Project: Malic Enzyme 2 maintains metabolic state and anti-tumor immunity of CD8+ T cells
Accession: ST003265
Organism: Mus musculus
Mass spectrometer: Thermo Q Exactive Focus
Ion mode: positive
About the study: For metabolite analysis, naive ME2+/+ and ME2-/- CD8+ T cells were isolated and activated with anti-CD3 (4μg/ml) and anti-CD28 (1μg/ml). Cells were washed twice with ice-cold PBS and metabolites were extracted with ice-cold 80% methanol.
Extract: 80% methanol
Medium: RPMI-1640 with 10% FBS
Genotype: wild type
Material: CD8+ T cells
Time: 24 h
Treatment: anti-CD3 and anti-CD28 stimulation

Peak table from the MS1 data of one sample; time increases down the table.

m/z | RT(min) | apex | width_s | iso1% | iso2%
576.700 | 14.35 | 2.9e5 | 14 | - | -
514.700 | 14.35 | 2.7e5 | 8 | - | -
302.904 | 14.35 | 2.5e5 | 14 | - | -
189.052 | 14.35 | 2.3e5 | 25 | - | -
374.799 | 14.35 | 2.3e5 | 18 | - | -
135.080 | 14.35 | 2.3e5 | 35 | - | -
508.666 | 14.35 | 2.2e5 | 15 | - | -
276.908 | 14.35 | 2.1e5 | 10 | - | -
219.946 | 14.35 | 2.1e5 | 11 | - | -
678.655 | 14.35 | 2.1e5 | 12 | - | -
472.776 | 14.35 | 1.8e5 | 12 | - | -
98.926 | 14.35 | 1.6e5 | 12 | - | -
478.742 | 14.35 | 1.6e5 | 14 | - | -
516.698 | 14.35 | 1.5e5 | 7 | - | -
294.852 | 14.35 | 1.5e5 | 5 | - | -
335.896 | 14.35 | 1.3e5 | 5 | - | -
430.765 | 14.35 | 1.2e5 | 9 | - | -
334.787 | 14.35 | 1.2e5 | 5 | - | -
158.165 | 14.37 | 2.2e6 | 52 | - | -
605.018 | 14.37 | 2.0e6 | 5 | - | -
405.009 | 14.37 | 1.9e6 | 7 | - | -
394.031 | 14.37 | 1.6e6 | 7 | - | -
584.088 | 14.37 | 1.2e6 | 7 | - | -
642.974 | 14.37 | 1.1e6 | 5 | - | -
431.987 | 14.37 | 8.2e5 | 7 | - | -
236.887 | 14.37 | 7.3e5 | 22 | - | -
680.930 | 14.37 | 5.6e5 | 5 | - | -
442.965 | 14.37 | 5.3e5 | 7 | - | -
292.854 | 14.37 | 5.3e5 | 18 | - | -
250.843 | 14.37 | 5.2e5 | 19 | - | -
452.699 | 14.37 | 5.2e5 | 15 | - | -
216.868 | 14.37 | 5.1e5 | 22 | - | -
357.079 | 14.37 | 3.5e5 | 5 | - | -
300.811 | 14.37 | 3.3e5 | 19 | - | -
454.697 | 14.37 | 2.8e5 | 14 | - | -
560.726 | 14.37 | 2.1e5 | 18 | - | -
627.000 | 14.37 | 2.0e5 | 5 | - | -
206.868 | 14.37 | 1.6e5 | 9 | - | -
126.022 | 14.37 | 1.6e5 | 8 | - | -
438.723 | 14.37 | 1.4e5 | 7 | - | -
